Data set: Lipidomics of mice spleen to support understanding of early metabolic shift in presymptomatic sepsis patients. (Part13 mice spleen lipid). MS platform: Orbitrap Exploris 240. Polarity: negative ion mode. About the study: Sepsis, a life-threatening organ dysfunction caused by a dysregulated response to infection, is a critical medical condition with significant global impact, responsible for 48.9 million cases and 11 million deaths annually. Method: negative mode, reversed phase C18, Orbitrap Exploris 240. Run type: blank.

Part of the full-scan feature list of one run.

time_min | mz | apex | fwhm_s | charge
0.54 | 201.802 | 1.5e6 | 2 | -
0.55 | 220.814 | 8.0e6 | 3 | -
0.55 | 218.817 | 7.9e6 | 3 | -
0.55 | 241.824 | 3.0e6 | 2 | -
0.55 | 222.811 | 2.6e6 | 3 | -
0.55 | 243.820 | 2.3e6 | 2 | -
0.55 | 207.837 | 1.7e6 | 4 | -
0.55 | 205.840 | 1.6e6 | 4 | -
0.59 | 298.943 | 1.6e7 | 3 | 1
0.62 | 206.973 | 2.6e6 | 12 | 1
0.64 | 329.927 | 2.2e6 | 5 | 1
0.64 | 328.995 | 1.6e6 | 5 | 1
0.65 | 281.010 | 8.3e6 | 5 | 1
0.65 | 357.008 | 3.8e6 | 5 | 1
0.65 | 223.028 | 3.2e6 | 5 | -
0.65 | 311.002 | 2.9e6 | 5 | 1
0.65 | 299.934 | 2.5e6 | 5 | -
0.65 | 289.906 | 1.7e6 | 5 | -
0.65 | 365.903 | 1.3e6 | 5 | 1
0.65 | 375.932 | 1.3e6 | 5 | 1
0.65 | 384.000 | 1.3e6 | 3 | 1
0.65 | 309.963 | 1.2e6 | 5 | 1
0.71 | 385.021 | 4.8e6 | 4 | 1
0.71 | 403.945 | 4.0e6 | 3 | 1
0.72 | 413.974 | 2.1e6 | 5 | 1
0.75 | 297.047 | 7.2e6 | 3 | -
0.75 | 298.047 | 1.7e6 | 3 | -
0.75 | 574.038 | 1.5e6 | 4 | 1
0.75 | 538.061 | 1.4e6 | 3 | 1
0.76 | 223.028 | 1.5e7 | 4 | -
0.76 | 225.008 | 6.2e6 | 3 | -
0.76 | 239.060 | 5.5e6 | 4 | -
0.76 | 224.027 | 1.7e6 | 5 | 1
0.76 | 225.025 | 1.6e6 | 4 | -
0.77 | 383.982 | 1.3e7 | 5 | 1
0.77 | 202.079 | 2.5e6 | 7 | 1
0.77 | 503.084 | 2.1e6 | 4 | 1
0.78 | 355.028 | 2.9e7 | 5 | 1
0.78 | 532.038 | 1.6e7 | 5 | 1
0.78 | 431.027 | 1.2e6 | 4 | 1
0.79 | 373.953 | 1.5e7 | 6 | 1
0.80 | 363.924 | 4.2e6 | 6 | 1
0.81 | 578.043 | 6.3e6 | 3 | 1
0.81 | 568.014 | 2.0e6 | 3 | 1
0.81 | 549.090 | 1.5e6 | 3 | 1
0.82 | 595.095 | 5.5e6 | 3 | 1
0.82 | 624.048 | 5.2e6 | 3 | 1
0.82 | 614.020 | 5.0e6 | 3 | 1
0.82 | 419.959 | 2.6e6 | 4 | 1
0.83 | 401.034 | 1.8e7 | 4 | 1
0.83 | 409.930 | 3.1e6 | 4 | 1
0.83 | 373.039 | 2.2e6 | 4 | 1
0.83 | 401.898 | 1.3e6 | 4 | 1
0.85 | 317.101 | 1.3e6 | 3 | 1
0.85 | 459.040 | 1.2e6 | 6 | 1
0.88 | 652.062 | 1.6e6 | 3 | 1
0.89 | 429.047 | 2.1e7 | 3 | 1
0.89 | 447.972 | 1.3e7 | 4 | 1
0.89 | 458.001 | 8.8e6 | 3 | 1
0.89 | 437.943 | 6.2e6 | 4 | 1
0.89 | 680.075 | 4.6e6 | 3 | 1
0.90 | 388.155 | 1.7e6 | 4 | 1
0.93 | 415.032 | 4.0e6 | 3 | 1
0.93 | 433.956 | 2.4e6 | 3 | 1
0.93 | 423.927 | 1.3e6 | 3 | 1
0.93 | 443.985 | 1.2e6 | 4 | 1
1.02 | 313.078 | 1.7e6 | 3 | 1
1.05 | 513.941 | 2.3e6 | 3 | 1
1.05 | 523.969 | 2.0e6 | 2 | -
1.05 | 525.966 | 1.3e6 | 3 | 1
1.06 | 505.045 | 6.4e6 | 3 | 1
1.06 | 389.076 | 6.3e6 | 3 | 1
1.06 | 435.082 | 3.6e6 | 3 | 1
1.08 | 503.066 | 2.6e7 | 5 | 1
1.08 | 521.991 | 1.4e7 | 5 | 1
1.08 | 532.019 | 8.5e6 | 5 | 1
1.08 | 511.962 | 7.9e6 | 5 | 1
1.08 | 828.113 | 5.6e6 | 4 | 1
1.08 | 202.079 | 2.0e6 | 4 | 1
1.08 | 373.045 | 1.9e6 | 4 | 1
1.08 | 515.957 | 1.8e6 | 5 | 1
1.08 | 489.014 | 1.7e6 | 4 | 1
1.08 | 864.089 | 1.3e6 | 4 | 1
1.08 | 845.165 | 1.2e6 | 4 | 1
1.26 | 489.050 | 2.8e6 | 5 | 1
1.27 | 507.975 | 2.4e6 | 4 | 1
1.27 | 497.946 | 1.2e6 | 3 | 1
1.35 | 521.991 | 4.1e6 | 6 | 1
1.35 | 533.059 | 2.3e6 | 3 | 1
1.35 | 551.983 | 2.0e6 | 3 | 1
1.35 | 373.045 | 1.8e6 | 3 | -
1.35 | 587.960 | 1.3e6 | 3 | 1
1.36 | 503.066 | 5.2e6 | 5 | 1
1.36 | 511.962 | 2.3e6 | 5 | 1
1.36 | 532.019 | 1.9e6 | 5 | 1
1.39 | 563.033 | 1.5e6 | 3 | 1
1.39 | 581.958 | 1.4e6 | 3 | 1
1.41 | 297.047 | 1.7e6 | 7 | -
1.43 | 577.085 | 3.4e7 | 6 | 1
1.43 | 596.009 | 1.4e7 | 6 | 1
1.43 | 585.981 | 9.2e6 | 6 | -
1.43 | 976.150 | 8.9e6 | 4 | 1
1.43 | 606.038 | 8.3e6 | 6 | 1
1.43 | 1012.126 | 3.7e6 | 5 | 1
1.43 | 573.390 | 3.4e6 | 4 | 1
1.43 | 202.079 | 2.9e6 | 5 | 1
1.44 | 223.028 | 1.3e7 | 3 | -
1.44 | 239.060 | 1.1e7 | 3 | -
1.44 | 373.045 | 1.0e7 | 3 | 1
1.44 | 993.202 | 2.8e6 | 4 | 1
1.44 | 463.095 | 2.0e6 | 3 | 1
1.44 | 240.059 | 1.6e6 | 3 | -
1.44 | 224.027 | 1.5e6 | 4 | -
1.45 | 587.979 | 7.4e6 | 6 | 1
1.46 | 586.981 | 3.9e6 | 6 | -
1.52 | 206.973 | 2.6e6 | 32 | -
1.52 | 426.103 | 1.6e6 | 3 | 1
1.81 | 473.073 | 4.2e6 | 4 | 1
1.81 | 491.998 | 2.0e6 | 5 | 1
1.81 | 502.027 | 1.4e6 | 4 | 1
1.81 | 481.969 | 1.2e6 | 5 | 1
2.00 | 659.999 | 8.6e6 | 9 | 1
2.00 | 663.995 | 2.9e6 | 9 | -
2.00 | 697.973 | 1.2e6 | 9 | 1
2.01 | 651.104 | 2.7e7 | 7 | 1
2.01 | 1160.164 | 3.4e6 | 6 | 1
2.01 | 202.079 | 3.3e6 | 6 | 1
2.01 | 655.101 | 1.5e6 | 7 | -
2.02 | 239.060 | 3.6e7 | 4 | -
2.02 | 223.028 | 2.2e7 | 4 | -
2.02 | 313.078 | 1.6e7 | 4 | 1
2.02 | 1124.187 | 7.1e6 | 5 | 1
2.02 | 581.140 | 6.6e6 | 5 | 1
2.02 | 240.059 | 4.8e6 | 4 | 1
2.02 | 241.056 | 3.3e6 | 4 | -
2.02 | 224.027 | 2.9e6 | 4 | 1
2.02 | 1141.239 | 2.7e6 | 5 | 1
2.02 | 571.111 | 2.6e6 | 5 | 1
2.02 | 297.047 | 2.4e6 | 4 | 1
2.02 | 225.025 | 2.1e6 | 4 | -
2.04 | 654.102 | 3.7e6 | 7 | -
2.05 | 680.057 | 5.6e6 | 7 | 1
2.07 | 670.028 | 1.0e7 | 8 | 1
2.15 | 454.134 | 5.2e6 | 3 | 1
2.15 | 206.973 | 3.2e6 | 16 | -
2.15 | 490.111 | 2.7e6 | 3 | 1
2.16 | 371.066 | 1.2e6 | 7 | 1
2.17 | 445.238 | 4.2e6 | 7 | 1
2.19 | 667.533 | 2.0e7 | 3 | 1
2.19 | 666.536 | 4.5e6 | 3 | -
2.19 | 311.169 | 1.6e6 | 5 | 1
2.19 | 325.184 | 1.5e6 | 5 | 1
2.19 | 304.914 | 1.3e6 | 117 | 1
2.23 | 464.163 | 1.3e6 | 8 | 1
2.24 | 567.088 | 3.4e7 | 3 | 1
2.24 | 521.082 | 1.0e7 | 3 | 1
2.24 | 454.134 | 6.1e6 | 4 | 1
2.24 | 299.026 | 1.7e6 | 3 | -
2.24 | 202.079 | 1.6e6 | 4 | 1
2.25 | 490.111 | 3.5e6 | 4 | 1
2.25 | 635.075 | 2.7e6 | 3 | 1
2.25 | 557.059 | 2.4e6 | 3 | 1
2.26 | 671.099 | 4.4e6 | 4 | 1
2.26 | 655.976 | 1.4e6 | 3 | 1
2.28 | 651.105 | 1.2e6 | 5 | 1
2.31 | 672.005 | 1.2e6 | 3 | 1
2.31 | 653.080 | 1.2e6 | 4 | 1
2.35 | 607.038 | 1.5e6 | 7 | -
2.35 | 608.987 | 1.4e6 | 6 | 1
2.36 | 461.116 | 1.7e8 | 4 | 1
2.36 | 507.121 | 8.3e7 | 4 | 1
2.36 | 577.085 | 2.7e7 | 5 | 1
2.36 | 976.150 | 6.3e6 | 4 | 1
2.36 | 923.238 | 4.4e6 | 3 | 1
2.36 | 575.109 | 4.0e6 | 5 | 1
2.36 | 465.111 | 3.9e6 | 4 | 1
2.36 | 501.087 | 1.7e6 | 5 | 1
2.36 | 203.087 | 1.7e6 | 5 | -
2.37 | 585.981 | 1.6e7 | 5 | 1
2.37 | 497.093 | 1.4e7 | 5 | 1
2.37 | 596.009 | 1.3e7 | 7 | 1
2.37 | 589.975 | 5.1e6 | 6 | 1
2.37 | 202.079 | 4.9e6 | 5 | 1
2.37 | 389.076 | 1.8e6 | 7 | 1
2.37 | 549.089 | 1.4e6 | 5 | 1
2.37 | 524.111 | 1.3e6 | 6 | 1
2.38 | 606.038 | 3.8e6 | 6 | -
2.43 | 623.954 | 1.5e6 | 7 | 1
2.44 | 623.090 | 5.6e6 | 4 | 1
2.44 | 631.986 | 3.5e6 | 4 | 1
2.44 | 642.015 | 2.7e6 | 4 | 1
2.44 | 671.099 | 1.8e6 | 5 | 1
2.45 | 651.103 | 1.5e6 | 5 | 1
2.45 | 670.028 | 1.3e6 | 4 | 1
2.50 | 206.973 | 2.2e6 | 31 | 1
2.91 | 734.018 | 7.2e6 | 9 | 1
2.91 | 738.013 | 2.9e6 | 9 | 1
2.91 | 771.992 | 1.2e6 | 8 | 1
2.92 | 725.122 | 2.0e7 | 8 | -
2.92 | 728.121 | 3.9e6 | 8 | 1
2.92 | 755.076 | 2.5e6 | 9 | -
2.93 | 202.079 | 5.7e6 | 5 | 1
2.93 | 1308.202 | 3.0e6 | 7 | -
2.93 | 203.087 | 1.5e6 | 5 | -
2.94 | 298.046 | 1.5e6 | 4 | -
2.95 | 313.078 | 8.0e7 | 5 | 1
2.95 | 655.159 | 3.8e7 | 5 | 1
2.95 | 239.060 | 1.4e7 | 5 | -
2.95 | 727.121 | 9.4e6 | 8 | -
2.95 | 223.028 | 7.1e6 | 5 | -
2.95 | 297.047 | 6.4e6 | 5 | -
2.95 | 387.097 | 6.3e6 | 5 | 1
2.95 | 645.130 | 5.2e6 | 6 | 1
2.95 | 1272.225 | 4.8e6 | 6 | 1
2.95 | 1310.201 | 4.2e6 | 7 | 1
2.95 | 1289.277 | 2.2e6 | 6 | 1
2.95 | 681.155 | 2.1e6 | 5 | 1
2.95 | 240.059 | 1.8e6 | 4 | 1
2.96 | 726.123 | 1.2e7 | 8 | -
2.96 | 1274.224 | 6.2e6 | 6 | 1
2.96 | 1309.202 | 2.9e6 | 7 | -
2.96 | 756.074 | 1.8e6 | 9 | 1
2.96 | 241.056 | 1.5e6 | 5 | -
2.97 | 754.075 | 4.2e6 | 9 | -
3.00 | 744.047 | 8.1e6 | 9 | 1
3.04 | 595.101 | 3.0e6 | 4 | 1
3.05 | 482.166 | 2.8e6 | 4 | 1
3.13 | 482.166 | 3.9e6 | 3 | 1
3.13 | 518.142 | 2.2e6 | 2 | 1
3.13 | 595.101 | 2.2e6 | 3 | 1
3.14 | 223.028 | 1.6e6 | 8 | -
3.14 | 745.117 | 1.3e6 | 3 | 1
3.17 | 723.595 | 1.8e7 | 3 | 1
3.17 | 722.598 | 3.9e6 | 3 | -
3.17 | 325.184 | 2.2e6 | 5 | 1
3.17 | 311.169 | 2.1e6 | 5 | 1
3.17 | 421.226 | 1.4e6 | 5 | 1
3.18 | 393.277 | 2.7e6 | 3 | 1
3.19 | 671.099 | 4.9e6 | 4 | 1
3.20 | 473.270 | 2.2e6 | 6 | -
3.21 | 641.107 | 6.0e6 | 3 | 1
3.21 | 373.045 | 1.6e6 | 8 | 1
3.22 | 482.166 | 4.4e6 | 3 | 1
3.22 | 518.142 | 3.2e6 | 3 | 1
3.24 | 521.082 | 1.5e7 | 4 | 1
3.24 | 611.133 | 5.7e6 | 4 | 1
3.24 | 581.140 | 4.3e6 | 8 | 1
3.24 | 647.109 | 3.9e6 | 4 | 1
3.24 | 665.137 | 1.8e6 | 3 | 1
3.24 | 657.137 | 1.7e6 | 5 | 1
3.24 | 674.128 | 1.3e6 | 3 | 1
3.25 | 725.125 | 4.9e6 | 4 | 1
3.25 | 700.020 | 2.9e6 | 3 | 1
3.25 | 681.096 | 2.0e6 | 3 | 1
3.25 | 737.992 | 1.5e6 | 3 | 1
3.26 | 680.057 | 4.2e7 | 3 | 1
3.26 | 670.028 | 3.1e7 | 4 | 1
3.26 | 710.049 | 4.9e6 | 3 | 1
3.26 | 206.973 | 3.1e6 | 17 | -
3.26 | 678.061 | 2.3e6 | 3 | 1
3.26 | 668.032 | 2.0e6 | 4 | 1
3.26 | 748.046 | 1.3e6 | 3 | -
3.26 | 249.978 | 1.3e6 | 3 | -
3.26 | 735.995 | 1.3e6 | 3 | 1
3.27 | 202.079 | 3.2e6 | 4 | 1
3.27 | 1124.187 | 1.9e6 | 3 | 1
3.27 | 693.034 | 1.3e6 | 5 | 1
3.29 | 445.084 | 6.4e7 | 3 | 1
3.29 | 651.103 | 1.7e7 | 5 | 1
3.29 | 659.999 | 9.8e6 | 4 | 1
3.29 | 535.134 | 6.2e6 | 4 | 1
3.29 | 571.111 | 5.6e6 | 4 | 1
3.29 | 663.994 | 3.4e6 | 4 | 1
3.29 | 449.079 | 1.4e6 | 4 | 1
3.47 | 521.082 | 4.1e7 | 3 | 1
3.47 | 611.133 | 1.3e7 | 3 | 1
3.47 | 746.026 | 1.3e7 | 5 | 1
3.47 | 727.098 | 1.1e7 | 5 | 1
3.47 | 725.125 | 9.9e6 | 4 | 1
3.47 | 737.994 | 9.8e6 | 5 | 1
3.47 | 735.997 | 8.9e6 | 5 | 1
3.47 | 756.054 | 5.5e6 | 5 | 1
3.47 | 647.109 | 5.0e6 | 4 | 1
3.47 | 1276.184 | 3.1e6 | 3 | 1
3.47 | 202.079 | 3.0e6 | 4 | 1
3.47 | 674.128 | 3.0e6 | 4 | 1
3.47 | 657.138 | 2.5e6 | 4 | 1
3.47 | 671.098 | 2.4e6 | 3 | 1
3.47 | 567.088 | 2.3e6 | 3 | 1
3.75 | 801.140 | 6.9e6 | 8 | -
3.76 | 719.149 | 8.8e6 | 5 | 1
3.76 | 202.079 | 5.7e6 | 5 | 1
3.76 | 297.047 | 5.0e6 | 4 | -
3.76 | 755.174 | 3.2e6 | 5 | -
3.76 | 756.174 | 2.7e6 | 4 | 1
3.76 | 224.027 | 2.6e6 | 4 | -
3.76 | 1437.315 | 1.6e6 | 5 | 1
3.76 | 803.139 | 1.4e6 | 8 | -
3.77 | 729.177 | 1.1e8 | 4 | 1
3.77 | 313.078 | 5.9e7 | 4 | 1
3.77 | 239.060 | 3.9e7 | 4 | -
3.77 | 387.097 | 2.8e7 | 4 | 1
3.77 | 223.028 | 1.5e7 | 4 | -
3.77 | 240.059 | 5.1e6 | 4 | 1
3.77 | 241.056 | 4.2e6 | 4 | -
3.77 | 1456.240 | 2.2e6 | 6 | 1
3.77 | 203.087 | 1.7e6 | 5 | -
3.77 | 225.025 | 1.5e6 | 4 | -
3.78 | 828.094 | 3.1e6 | 8 | 1
3.78 | 1420.263 | 3.1e6 | 5 | 1
3.78 | 447.064 | 1.8e6 | 4 | 1
3.79 | 799.141 | 1.4e7 | 8 | 1
3.79 | 519.103 | 1.2e7 | 5 | 1
3.79 | 802.140 | 3.3e6 | 8 | -
3.80 | 669.120 | 1.2e6 | 3 | -
3.81 | 818.065 | 5.3e6 | 10 | 1
3.82 | 808.037 | 6.2e6 | 10 | 1
3.82 | 744.047 | 1.7e6 | 3 | 1
3.83 | 725.121 | 1.3e6 | 5 | -
3.89 | 755.115 | 1.5e6 | 3 | 1
3.90 | 774.039 | 2.1e6 | 3 | 1
3.90 | 784.068 | 1.7e6 | 4 | 1
3.92 | 595.101 | 3.6e6 | 5 | 1
3.94 | 206.973 | 2.9e6 | 35 | 1
3.96 | 715.125 | 2.6e6 | 3 | 1
4.05 | 595.101 | 1.3e7 | 3 | 1
4.05 | 721.127 | 1.8e6 | 5 | 1
4.05 | 774.039 | 1.4e6 | 7 | 1
4.06 | 784.068 | 1.7e6 | 5 | 1
4.12 | 799.142 | 3.8e6 | 9 | 1
4.13 | 818.065 | 3.3e6 | 5 | 1
4.13 | 808.036 | 1.9e6 | 5 | 1
4.13 | 828.095 | 1.5e6 | 5 | 1
4.17 | 739.156 | 5.0e6 | 4 | 1
4.17 | 758.080 | 4.9e6 | 3 | 1
4.17 | 748.052 | 3.9e6 | 5 | 1
4.17 | 768.109 | 2.7e6 | 3 | 1
4.17 | 752.047 | 1.7e6 | 5 | 1
4.37 | 914.009 | 2.8e6 | 7 | 1
4.37 | 924.037 | 1.4e6 | 7 | 1
4.37 | 906.113 | 1.3e6 | 7 | 1
4.39 | 916.006 | 3.4e6 | 7 | 1
4.40 | 905.978 | 1.4e6 | 7 | 1
4.41 | 905.112 | 1.9e6 | 7 | -
4.42 | 803.105 | 1.4e6 | 6 | 1
4.43 | 743.139 | 1.6e7 | 6 | 1
4.43 | 850.037 | 2.3e6 | 9 | 1
4.43 | 202.079 | 1.6e6 | 10 | 1
4.43 | 831.113 | 1.4e6 | 9 | 1
4.43 | 860.066 | 1.4e6 | 8 | 1
4.45 | 671.099 | 5.9e6 | 5 | 1
4.47 | 755.096 | 9.6e6 | 5 | 1
4.47 | 774.021 | 5.9e6 | 5 | 1
4.47 | 753.964 | 2.7e6 | 5 | 1
4.47 | 784.049 | 1.8e6 | 5 | 1
4.48 | 763.992 | 8.7e6 | 5 | 1
4.48 | 755.961 | 3.6e6 | 5 | 1
4.48 | 727.101 | 1.9e6 | 5 | 1
4.48 | 788.074 | 1.3e6 | 5 | 1
4.76 | 874.160 | 9.4e6 | 10 | 1
4.76 | 902.113 | 2.8e6 | 9 | 1
4.76 | 820.186 | 2.1e6 | 7 | 1
4.77 | 793.168 | 1.1e7 | 6 | 1
4.77 | 297.047 | 1.6e6 | 5 | 1
4.79 | 803.196 | 1.5e8 | 5 | 1
4.79 | 239.060 | 1.1e8 | 5 | -
4.79 | 223.028 | 4.1e7 | 5 | -
4.79 | 313.078 | 2.2e7 | 5 | 1
4.79 | 240.059 | 1.5e7 | 5 | 1
4.79 | 387.097 | 1.3e7 | 5 | 1
4.79 | 241.056 | 1.2e7 | 5 | -
4.79 | 202.079 | 7.1e6 | 5 | 1
4.79 | 224.027 | 5.2e6 | 5 | 1
4.79 | 225.025 | 4.1e6 | 5 | -
4.79 | 829.193 | 3.5e6 | 5 | 1
4.79 | 203.087 | 2.1e6 | 5 | -
4.82 | 904.113 | 1.7e6 | 10 | -
4.83 | 873.159 | 1.2e7 | 10 | -
4.84 | 892.084 | 5.5e6 | 10 | 1
4.85 | 884.053 | 6.3e6 | 12 | 1
4.85 | 882.055 | 5.4e6 | 12 | 1
4.95 | 789.144 | 1.9e7 | 5 | 1
4.95 | 671.099 | 1.3e7 | 5 | 1
4.95 | 743.139 | 1.2e7 | 5 | 1
4.95 | 916.006 | 5.3e6 | 6 | 1
4.95 | 914.009 | 4.4e6 | 5 | 1
4.95 | 905.112 | 4.2e6 | 5 | 1
4.95 | 924.037 | 2.3e6 | 6 | 1
4.95 | 903.980 | 1.3e6 | 6 | 1
4.95 | 779.115 | 1.2e6 | 5 | 1
4.96 | 905.978 | 2.1e6 | 5 | 1
5.17 | 563.130 | 1.6e6 | 5 | 1
5.18 | 695.130 | 7.2e6 | 7 | 1
5.18 | 667.135 | 1.2e6 | 5 | 1
5.18 | 728.107 | 1.2e6 | 7 | 1
5.19 | 714.054 | 7.3e6 | 6 | 1
5.19 | 704.026 | 6.3e6 | 7 | 1
5.19 | 724.083 | 3.2e6 | 5 | 1
5.19 | 708.021 | 2.4e6 | 7 | 1
5.19 | 789.144 | 1.9e6 | 5 | -
